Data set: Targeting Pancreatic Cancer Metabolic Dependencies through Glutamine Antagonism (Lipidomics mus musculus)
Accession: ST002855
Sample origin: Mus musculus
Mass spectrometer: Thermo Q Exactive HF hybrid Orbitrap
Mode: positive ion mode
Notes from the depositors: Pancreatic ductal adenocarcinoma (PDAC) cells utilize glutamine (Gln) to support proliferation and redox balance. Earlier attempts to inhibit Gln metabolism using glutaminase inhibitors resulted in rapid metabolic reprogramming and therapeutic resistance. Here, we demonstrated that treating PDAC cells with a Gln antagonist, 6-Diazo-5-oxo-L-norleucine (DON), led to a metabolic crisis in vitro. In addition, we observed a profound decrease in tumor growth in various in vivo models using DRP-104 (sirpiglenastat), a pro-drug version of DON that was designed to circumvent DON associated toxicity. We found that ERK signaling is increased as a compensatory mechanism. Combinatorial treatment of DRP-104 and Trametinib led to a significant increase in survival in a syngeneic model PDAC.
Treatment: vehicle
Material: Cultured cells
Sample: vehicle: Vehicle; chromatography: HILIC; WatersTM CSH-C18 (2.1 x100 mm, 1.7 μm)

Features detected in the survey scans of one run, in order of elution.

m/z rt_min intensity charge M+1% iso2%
668.5953 15.57 1.1e6 1 45 10
704.6663 15.57 9.6e5 1 47 11
628.6026 15.57 6.0e5 1 41 -
663.5536 15.57 3.6e5 - - -
658.5981 15.57 3.2e5 1 43 -
641.5714 15.57 3.1e5 - - -
620.5982 15.60 6.2e5 1 39 10
642.5792 15.60 5.0e5 1 43 10
602.5874 15.60 2.9e5 1 39 -
801.6844 15.62 1.0e6 1 50 -
678.6512 15.62 3.8e5 1 51 10
823.6662 15.62 2.9e5 1 50 -
776.6528 15.67 5.8e5 1 48 -
664.5879 15.67 5.0e5 1 46 12
669.5431 15.67 2.9e5 1 46 -
802.6684 15.69 1.1e6 1 52 14
828.6842 15.69 5.6e5 1 52 17
808.6636 15.71 2.9e5 - - -
626.5721 15.71 2.5e5 1 50 -
786.6819 15.71 2.4e5 - - -
832.2407 15.73 3.2e6 1 79 68
873.2671 15.73 2.1e6 1 83 68
664.5878 15.85 8.2e5 1 44 11
669.5429 15.85 4.8e5 1 43 -
841.7151 15.85 4.2e5 1 56 14
580.5661 15.85 3.6e5 1 41 10
638.6198 15.85 3.0e5 1 45 15
760.6215 15.87 3.7e5 1 49 11
815.7002 15.89 8.5e6 1 53 15
837.6813 15.89 2.6e6 1 52 13
922.6594 15.89 4.0e5 1 53 15
772.2738 15.94 2.2e6 1 74 55
555.5346 15.94 8.0e5 1 37 -
813.3007 15.94 6.2e5 1 78 53
537.5242 15.94 3.5e5 1 37 -
581.5504 15.96 3.5e6 1 41 8
603.5325 15.96 2.0e6 1 41 7
563.5397 15.96 1.2e6 1 41 9
639.6039 15.96 6.7e5 1 35 -
577.5168 15.96 4.7e5 1 43 -
614.5719 15.96 4.6e5 1 37 9
640.5881 15.98 4.6e6 1 44 10
645.5429 15.98 2.1e6 1 43 9
607.5664 15.98 1.1e6 1 41 10
681.6143 15.98 7.4e5 1 40 -
629.5483 15.98 6.7e5 1 41 7
598.5771 15.98 6.5e5 1 38 9
666.6035 15.98 5.8e5 1 43 -
605.5509 15.98 5.1e5 1 49 -
624.5929 15.98 4.5e5 1 40 7
589.5552 15.98 3.3e5 1 42 -
665.6194 15.98 3.2e5 1 37 5
671.5586 15.98 2.6e5 1 41 10
785.6190 16.03 3.4e5 1 52 -
744.5926 16.03 2.4e5 1 60 -
812.6975 16.05 2.0e6 1 53 15
834.6789 16.05 1.9e6 1 55 16
794.6866 16.05 3.0e5 - - -
648.6293 16.07 3.5e6 1 48 10
706.6820 16.07 2.4e6 1 50 12
670.6108 16.07 2.1e6 1 46 10
630.6185 16.07 1.5e6 1 44 5
817.7156 16.07 7.0e5 1 55 -
594.5823 16.11 7.2e6 1 42 9
652.6354 16.11 6.0e6 1 45 10
622.6136 16.11 1.7e6 1 42 9
681.6869 16.11 1.6e6 1 48 -
695.7025 16.11 1.4e6 1 49 12
906.2594 16.11 1.3e6 1 82 64
947.2858 16.11 9.8e5 1 91 78
604.6028 16.11 8.8e5 1 42 -
616.5642 16.11 8.6e5 1 39 -
686.6293 16.11 2.5e5 - - -
644.5957 16.13 1.0e6 1 50 -
680.6667 16.13 1.0e6 1 43 -
804.6843 16.20 2.4e5 1 48 13
830.6999 16.22 2.9e5 1 51 13
650.6453 16.26 7.6e5 1 53 10
672.6272 16.26 4.1e5 1 45 12
708.6982 16.26 3.3e5 1 53 11
846.2929 16.31 1.1e6 1 82 68
887.3194 16.31 4.8e5 1 89 68
624.6294 16.31 4.7e5 1 40 -
819.6261 16.33 7.5e5 1 58 18
855.6970 16.33 4.6e5 1 61 18
814.6712 16.35 1.8e6 1 59 19
636.6294 16.37 2.7e5 1 41 -
843.7318 16.40 2.6e5 1 60 -
980.2787 16.42 4.1e5 1 88 81
1021.3055 16.42 3.8e5 1 101 82
583.5663 16.48 2.6e5 1 36 -
609.5823 16.51 5.3e5 1 44 9
631.5641 16.51 3.8e5 1 41 7
650.6450 16.61 2.9e6 1 48 11
708.6978 16.61 2.3e6 1 50 13
672.6268 16.61 1.6e6 1 46 11
632.6343 16.61 1.2e6 1 43 -
920.3115 16.61 4.3e5 1 87 67
1419.0061 16.64 3.0e5 1 82 36
1054.2976 16.69 3.6e5 1 103 98
